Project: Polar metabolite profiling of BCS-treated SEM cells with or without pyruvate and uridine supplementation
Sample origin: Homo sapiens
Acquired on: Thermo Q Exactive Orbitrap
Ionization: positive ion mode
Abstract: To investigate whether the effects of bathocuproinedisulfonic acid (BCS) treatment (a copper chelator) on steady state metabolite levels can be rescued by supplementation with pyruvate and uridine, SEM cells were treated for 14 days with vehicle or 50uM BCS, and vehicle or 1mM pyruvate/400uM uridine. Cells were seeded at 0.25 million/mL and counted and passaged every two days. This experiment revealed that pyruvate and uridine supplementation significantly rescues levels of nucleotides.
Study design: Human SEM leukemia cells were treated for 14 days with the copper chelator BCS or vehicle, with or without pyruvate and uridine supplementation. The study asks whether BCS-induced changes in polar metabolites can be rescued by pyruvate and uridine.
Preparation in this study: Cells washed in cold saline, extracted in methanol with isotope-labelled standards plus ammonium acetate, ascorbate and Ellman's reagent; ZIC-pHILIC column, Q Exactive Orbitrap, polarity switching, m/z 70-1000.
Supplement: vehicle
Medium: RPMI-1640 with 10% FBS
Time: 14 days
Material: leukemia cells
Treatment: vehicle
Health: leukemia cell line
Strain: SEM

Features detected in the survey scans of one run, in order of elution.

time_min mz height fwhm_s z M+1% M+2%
4.09 211.096 4.2e4 9 - - -
4.12 240.151 3.8e4 13 - - -
4.12 283.174 3.7e4 18 - - -
4.14 445.717 7.1e4 23 - - -
4.14 400.253 5.6e4 106 - - -
4.14 293.174 4.4e4 26 - - -
4.14 283.077 4.3e4 40 - - -
4.14 180.982 4.1e4 26 - - -
4.14 141.091 3.8e4 21 - - -
4.17 445.726 1.3e5 51 - - -
4.17 450.971 8.0e4 54 - - -
4.17 259.080 6.1e4 53 - - -
4.17 267.194 4.9e4 31 - - -
4.17 213.148 4.5e4 6 - - -
4.17 161.066 4.5e4 16 - - -
4.17 252.996 4.4e4 23 - - -
4.19 869.935 1.7e5 70 - - -
4.19 258.073 4.3e4 34 - - -
4.19 90.107 3.8e4 28 - - -
4.19 382.980 3.8e4 21 - - -
4.22 446.008 5.4e5 72 - - -
4.22 343.111 3.1e5 41 1 15 -
4.22 445.934 2.3e5 51 - - -
4.22 74.060 2.1e5 28 - - -
4.22 474.007 1.7e5 59 - - -
4.22 449.979 1.4e5 72 - - -
4.22 502.002 6.9e4 12 - - -
4.22 112.039 6.6e4 10 - - -
4.22 215.066 5.1e4 40 - - -
4.22 185.164 4.9e4 50 - - -
4.22 758.211 4.7e4 71 - - -
4.24 841.939 4.2e5 54 - - -
4.24 338.340 4.0e5 102 - - -
4.24 446.026 9.8e4 12 - - -
4.24 326.252 6.0e4 42 - - -
4.24 844.938 4.8e4 37 - - -
4.24 172.205 4.4e4 6 - - -
4.24 160.096 4.2e4 19 - - -
4.24 336.108 4.0e4 10 - - -
4.24 206.066 3.9e4 26 - - -
4.24 581.007 3.9e4 13 - - -
4.24 309.125 3.8e4 34 - - -
4.26 130.049 2.2e5 19 - - -
4.26 537.166 4.8e4 15 - - -
4.29 114.055 6.5e4 22 - - -
4.29 304.247 4.4e4 54 - - -
4.29 162.112 4.4e4 16 - - -
4.29 136.075 3.8e4 12 - - -
4.31 335.104 2.4e5 26 - - -
4.31 185.117 4.3e4 25 - - -
4.34 158.190 2.0e5 25 - - -
4.34 335.005 1.1e5 13 - - -
4.34 814.965 5.2e4 15 - - -
4.34 352.988 4.5e4 12 - - -
4.34 71.085 4.3e4 48 - - -
4.34 327.076 4.1e4 22 - - -
4.34 368.262 3.7e4 44 - - -
4.34 213.112 3.7e4 10 - - -
4.36 355.004 1.5e5 9 - - -
4.36 73.064 5.3e4 129 - - -
4.36 242.211 3.9e4 12 - - -
4.36 199.132 3.8e4 34 - - -
4.39 200.128 5.6e4 81 - - -
4.39 212.100 4.7e4 16 - - -
4.39 297.240 4.4e4 44 - - -
4.39 151.086 4.3e4 35 - - -
4.39 142.122 4.1e4 15 - - -
4.41 143.081 2.4e5 20 - - -
4.41 89.996 2.2e5 19 - - -
4.41 842.941 1.4e5 59 1 69 -
4.41 136.068 8.8e4 16 - - -
4.41 447.011 7.0e4 16 - - -
4.41 119.085 4.7e4 38 - - -
4.41 281.138 4.0e4 10 - - -
4.44 413.788 7.1e4 19 - - -
4.44 216.195 4.1e4 20 - - -
4.46 137.058 5.5e5 16 1 5 -
4.46 491.981 2.9e5 123 - - -
4.46 119.035 1.2e5 12 - - -
4.46 157.097 9.1e4 31 - - -
4.46 290.122 8.3e4 22 - - -
4.46 564.003 6.3e4 13 - - -
4.46 246.113 5.9e4 40 - - -
4.46 293.195 5.5e4 60 - - -
4.46 684.194 4.4e4 48 - - -
4.48 117.085 5.0e5 6 - - -
4.48 210.133 2.2e5 20 - - -
4.48 140.107 9.3e4 7 - - -
4.48 281.174 5.2e4 9 - - -
4.51 289.090 1.4e5 9 - - -
4.51 328.108 5.9e4 141 - - -
4.51 400.240 5.4e4 20 - - -
4.51 98.984 5.0e4 12 - - -
4.51 227.102 5.0e4 67 - - -
4.51 380.983 4.5e4 28 - - -
4.51 418.946 4.5e4 79 - - -
4.51 283.189 4.4e4 37 - - -
4.51 148.096 4.3e4 10 - - -
4.51 90.546 4.2e4 108 - - -
4.51 257.083 4.2e4 18 - - -
4.53 199.983 1.4e5 61 - - -
4.53 262.200 5.1e4 6 - - -
4.53 388.251 4.9e4 28 - - -
4.53 116.143 4.5e4 26 - - -
4.56 155.081 8.3e4 31 - - -
4.56 141.113 7.7e4 16 - - -
4.56 482.402 7.0e4 157 - - -
4.56 870.937 6.5e4 95 - - -
4.56 90.055 5.1e4 72 - - -
4.56 216.122 5.0e4 10 - - -
4.56 382.980 4.0e4 31 - - -
4.56 394.350 3.8e4 15 - - -
4.58 247.114 9.4e4 18 - - -
4.58 492.983 7.6e4 120 - - -
4.58 398.008 6.0e4 28 - - -
4.58 175.082 5.1e4 16 - - -
4.58 213.148 4.8e4 38 - - -
4.58 115.050 4.4e4 13 - - -
4.58 159.112 4.0e4 44 - - -
4.58 308.278 3.8e4 23 - - -
4.58 168.138 3.8e4 22 - - -
4.61 202.107 1.7e5 80 - - -
4.61 178.072 8.2e4 16 - - -
4.61 175.089 7.3e4 66 - - -
4.61 422.975 4.5e4 15 - - -
4.61 758.210 4.2e4 18 - - -
4.63 414.027 3.1e5 34 - - -
4.63 446.001 2.1e5 10 - - -
4.63 115.069 1.4e5 15 - - -
4.63 396.958 7.8e4 70 - - -
4.63 414.057 7.4e4 12 - - -
4.63 115.063 5.3e4 7 - - -
4.63 450.970 4.7e4 16 - - -
4.63 576.002 4.3e4 15 - - -
4.63 227.163 4.2e4 13 - - -
4.63 115.086 4.2e4 9 - - -
4.65 90.108 8.4e4 25 - - -
4.65 146.117 5.7e4 20 - - -
4.68 281.098 4.4e5 20 - - -
4.68 382.998 1.2e5 32 - - -
4.68 703.567 4.8e4 12 - - -
4.68 293.174 4.3e4 22 - - -
4.68 169.122 4.0e4 23 - - -
4.70 493.979 5.2e4 10 - - -
4.73 218.138 2.0e5 23 - - -
4.73 235.153 4.1e4 32 - - -
4.75 277.199 4.6e4 15 - - -
4.78 339.342 1.0e5 69 - - -
4.80 330.117 5.2e4 19 - - -
4.80 282.102 4.7e4 22 - - -
4.83 479.942 1.6e5 4 - - -
4.83 232.154 1.5e5 7 - - -
4.83 193.083 1.3e5 16 - - -
4.83 442.035 1.0e5 60 - - -
4.83 127.039 8.8e4 13 - - -
4.83 172.060 8.5e4 20 - - -
4.83 283.174 3.9e4 37 - - -
4.83 227.127 3.9e4 19 - - -
4.83 139.111 3.8e4 22 - - -
4.85 125.071 2.8e5 18 - - -
4.85 413.784 1.8e5 18 - - -
4.85 245.094 1.0e5 29 - - -
4.85 159.076 7.1e4 16 - - -
4.85 108.044 5.6e4 18 - - -
4.85 253.179 4.6e4 69 - - -
4.85 384.292 4.4e4 12 - - -
4.85 230.174 4.4e4 23 - - -
4.85 394.350 4.1e4 18 - - -
4.85 211.096 4.1e4 16 - - -
4.87 241.154 1.7e5 25 - - -
4.87 201.086 9.5e4 40 - - -
4.87 434.330 4.8e4 73 - - -
4.87 115.075 4.7e4 51 - - -
4.90 136.021 1.7e5 73 - - -
4.90 414.227 1.6e5 56 - - -
4.90 149.063 7.6e4 15 - - -
4.90 537.166 5.2e4 28 - - -
4.90 383.215 4.4e4 9 - - -
4.90 235.168 4.0e4 37 - - -
4.90 71.085 3.7e4 59 - - -
4.92 228.122 5.0e4 22 - - -
4.92 215.138 4.6e4 45 - - -
4.95 83.060 2.2e5 13 - - -
4.95 381.990 9.4e4 35 - - -
4.95 611.178 5.0e4 26 - - -
4.95 103.054 5.0e4 7 - - -
4.95 280.161 4.7e4 48 - - -
4.95 195.137 4.1e4 9 - - -
4.97 355.004 6.8e4 16 - - -
4.97 229.154 6.3e4 16 - - -
4.97 353.021 4.1e4 10 - - -
4.97 684.193 4.0e4 7 - - -
5.00 144.982 4.9e5 95 - - -
5.00 120.065 3.8e5 38 - - -
5.00 315.121 3.1e5 13 - - -
5.00 332.147 2.6e5 6 - - -
5.00 114.066 2.6e5 9 - - -
5.00 398.974 2.1e5 6 - - -
5.00 365.990 1.8e5 67 - - -
5.00 157.169 1.5e5 19 - - -
5.00 369.000 1.2e5 6 - - -
5.00 111.091 1.1e5 10 - - -
5.00 204.086 7.4e4 19 - - -
5.00 171.076 7.3e4 10 - - -
5.00 344.225 6.6e4 101 - - -
5.00 293.040 6.0e4 34 - - -
5.00 222.122 5.8e4 78 - - -
5.00 830.898 5.7e4 15 - - -
5.00 196.125 5.4e4 25 - - -
5.00 133.086 5.1e4 19 - - -
5.00 267.194 5.0e4 10 - - -
5.00 159.185 4.7e4 15 - - -
5.00 212.149 4.6e4 16 - - -
5.00 87.104 4.5e4 15 - - -
5.02 403.002 5.7e4 26 - - -
5.02 138.054 4.7e4 15 - - -
5.02 354.011 4.5e4 19 - - -
5.02 493.979 4.1e4 10 - - -
5.02 252.996 3.7e4 16 - - -
5.05 90.108 1.3e5 32 - - -
5.05 178.117 1.1e5 18 - - -
5.05 562.054 1.0e5 22 - - -
5.05 380.982 5.3e4 32 - - -
5.05 363.169 4.1e4 12 - - -
5.07 118.065 1.3e5 22 - - -
5.07 544.032 1.3e5 56 - - -
5.07 184.096 7.4e4 35 - - -
5.09 140.079 2.2e5 18 - - -
5.09 176.106 1.4e5 12 - - -
5.09 231.097 1.1e5 29 - - -
5.09 175.116 1.1e5 18 - - -
5.09 413.942 7.9e4 28 - - -
5.09 98.077 6.2e4 15 - - -
5.09 128.107 6.1e4 18 - - -
5.09 91.054 5.3e4 22 - - -
5.09 610.978 5.2e4 20 - - -
5.09 160.096 3.8e4 10 - - -
5.09 141.091 3.7e4 13 - - -
5.12 158.089 1.8e5 19 - - -
5.12 217.139 8.6e4 22 - - -
5.12 150.000 7.3e4 69 - - -
5.12 452.320 6.9e4 183 - - -
5.12 174.106 6.8e4 19 - - -
5.12 207.112 5.1e4 20 - - -
5.12 186.075 4.8e4 25 - - -
5.12 136.075 3.8e4 25 - - -
5.14 572.081 2.4e5 18 - - -
5.14 131.049 1.1e5 18 - - -
5.14 103.054 1.0e5 13 - - -
5.14 302.988 5.3e4 72 - - -
5.14 149.063 5.0e4 29 - - -
5.14 414.089 4.2e4 12 - - -
5.17 124.085 1.4e5 16 - - -
5.17 199.116 8.4e4 22 - - -
5.17 581.007 6.6e4 76 - - -
5.17 181.122 6.6e4 22 - - -
5.17 114.072 6.5e4 20 - - -
5.17 190.086 5.7e4 7 - - -
5.17 152.107 5.6e4 20 - - -
5.17 330.006 4.5e4 19 - - -
5.17 144.174 4.5e4 9 - - -
5.17 77.038 3.8e4 23 - - -
5.19 111.081 3.7e5 28 - - -
5.19 169.084 1.2e5 19 - - -
5.19 155.056 9.4e4 19 - - -
5.19 362.971 6.7e4 41 - - -
5.19 139.075 4.4e4 59 - - -
5.22 814.966 8.7e4 59 - - -
5.22 414.065 8.5e4 23 - - -
5.22 176.174 5.1e4 19 - - -
5.22 90.217 4.1e4 64 - - -
5.24 185.092 1.9e5 26 - - -
5.24 132.065 5.5e4 19 - - -
5.24 152.128 4.5e4 50 - - -
5.24 137.096 4.2e4 79 - - -
5.24 87.104 3.9e4 15 - - -
5.26 414.219 1.7e5 44 - - -
5.26 202.071 1.6e5 19 - - -
5.26 418.946 3.7e4 15 - - -
5.29 778.962 4.9e4 15 - - -
5.31 200.175 6.5e4 10 - - -
5.31 381.965 4.9e4 7 - - -
5.31 358.366 3.8e4 7 - - -
5.34 813.968 2.4e5 56 - - -
5.34 90.108 1.2e5 9 - - -
5.34 215.138 3.9e4 9 - - -
5.36 413.966 4.0e5 67 - - -
5.36 415.093 5.5e4 18 - - -
5.39 123.080 1.2e5 13 - - -
5.39 810.002 1.0e5 20 - - -
5.39 111.091 4.7e4 9 - - -
5.41 414.040 3.4e5 69 1 18 -
5.41 413.780 2.6e5 47 1 19 -
5.41 173.091 2.4e5 18 1 10 -
5.41 350.984 1.3e5 56 - - -
5.41 155.081 5.6e4 10 - - -
5.41 414.089 4.9e4 15 - - -
5.41 90.218 4.7e4 67 - - -
5.44 414.048 1.9e5 61 - - -
5.44 413.787 1.7e5 26 - - -
5.44 413.950 1.2e5 66 - - -
5.44 415.970 8.6e4 53 - - -
5.44 320.998 5.1e4 61 - - -
5.44 760.951 5.0e4 26 - - -
5.44 261.242 4.0e4 7 - - -
5.46 170.117 4.7e4 20 - - -
5.48 103.500 1.9e5 69 - - -
5.48 414.983 1.4e5 48 - - -
5.48 144.101 1.0e5 28 - - -
5.48 406.013 6.0e4 21 - - -
5.48 395.992 5.2e4 34 - - -
5.48 537.165 4.7e4 25 - - -
5.48 293.194 4.6e4 42 - - -
5.48 418.998 4.3e4 16 - - -
5.51 392.981 5.0e4 26 - - -
5.51 116.143 4.9e4 50 - - -
5.53 89.996 4.4e5 64 - - -
5.53 380.961 1.5e5 59 - - -
5.53 128.045 9.8e4 23 - - -
5.53 459.973 6.0e4 63 - - -
5.53 397.979 6.0e4 34 - - -
5.53 428.019 4.8e4 20 - - -
5.58 413.773 1.4e5 13 - - -
5.58 103.750 4.9e4 54 - - -
5.58 792.942 3.8e4 9 - - -
5.61 396.977 2.3e5 60 - - -
5.61 417.995 2.2e5 70 - - -
5.61 103.500 2.0e5 13 - - -
5.61 192.086 1.1e5 40 - - -
5.63 89.996 4.0e5 7 - - -
5.63 366.984 1.1e5 76 - - -
5.63 132.095 7.3e4 15 - - -
5.63 315.121 5.6e4 7 - - -
5.63 332.998 5.2e4 89 - - -
5.63 90.218 4.3e4 25 - - -
5.65 89.995 1.4e5 72 - - -
5.65 182.190 5.7e4 29 - - -
5.65 91.053 4.8e4 19 - - -
5.65 235.153 4.5e4 9 - - -
5.68 198.087 1.5e5 19 - - -
5.68 171.076 1.1e5 9 - - -
5.68 511.137 9.7e4 7 - - -
5.68 871.934 6.3e4 7 - - -
5.68 270.102 4.3e4 10 - - -
5.70 309.125 4.1e5 9 1 19 -
5.70 394.014 3.2e5 12 1 19 -
5.70 398.974 2.1e5 9 - - -
5.70 133.101 4.2e4 12 - - -
5.73 528.073 5.0e5 16 1 22 -
5.73 403.002 2.7e5 7 - - -
5.73 535.090 2.7e5 16 - - -
5.73 431.091 2.3e5 10 1 25 -
5.73 141.065 2.1e5 7 - - -
5.73 184.006 1.5e5 94 - - -
5.73 160.042 1.3e5 10 - - -
5.73 438.058 1.2e5 9 - - -
5.73 345.085 9.8e4 9 - - -
5.73 91.054 8.0e4 40 - - -
5.73 180.145 6.5e4 10 - - -
5.73 165.075 5.7e4 6 - - -
5.73 155.056 5.2e4 6 - - -
5.73 215.138 5.0e4 9 - - -
5.73 294.154 5.0e4 9 - - -
5.75 631.797 3.3e5 9 1 17 -
5.75 153.042 2.0e5 48 - - -
5.75 382.999 1.8e5 64 - - -
5.75 350.001 1.5e5 92 - - -
5.75 752.878 8.3e4 9 - - -
5.75 140.016 7.6e4 37 - - -
5.75 454.052 7.0e4 6 - - -
5.75 289.135 6.5e4 19 - - -
5.75 381.990 6.2e4 9 - - -
5.75 155.081 5.4e4 53 - - -
5.75 170.081 5.0e4 9 - - -
5.75 260.075 3.9e4 6 - - -
5.78 352.017 3.8e5 19 1 14 12
5.78 271.037 2.5e5 10 - - -
5.78 672.826 2.1e5 6 - - -
5.78 348.992 1.6e5 35 - - -
5.78 132.096 1.5e5 19 - - -
5.78 745.867 1.1e5 7 - - -
5.78 346.977 1.1e5 48 - - -
5.78 127.056 1.1e5 12 - - -
5.78 526.021 9.3e4 6 - - -
5.78 163.071 9.1e4 28 - - -
5.78 90.547 7.7e4 34 - - -
5.78 140.125 7.6e4 12 - - -
5.78 122.005 7.0e4 25 - - -
5.78 363.025 6.9e4 9 - - -
5.78 162.112 6.2e4 19 - - -
5.78 697.013 5.7e4 15 - - -
5.78 191.027 4.9e4 22 - - -
5.80 209.091 2.9e5 12 - - -
5.80 320.022 2.4e5 24 - - -
5.80 788.608 1.9e5 38 - - -
5.80 126.053 1.4e5 10 - - -
5.80 150.000 1.2e5 21 - - -
5.80 353.004 8.9e4 25 - - -
5.80 139.075 7.8e4 19 - - -
5.80 192.065 7.8e4 15 - - -
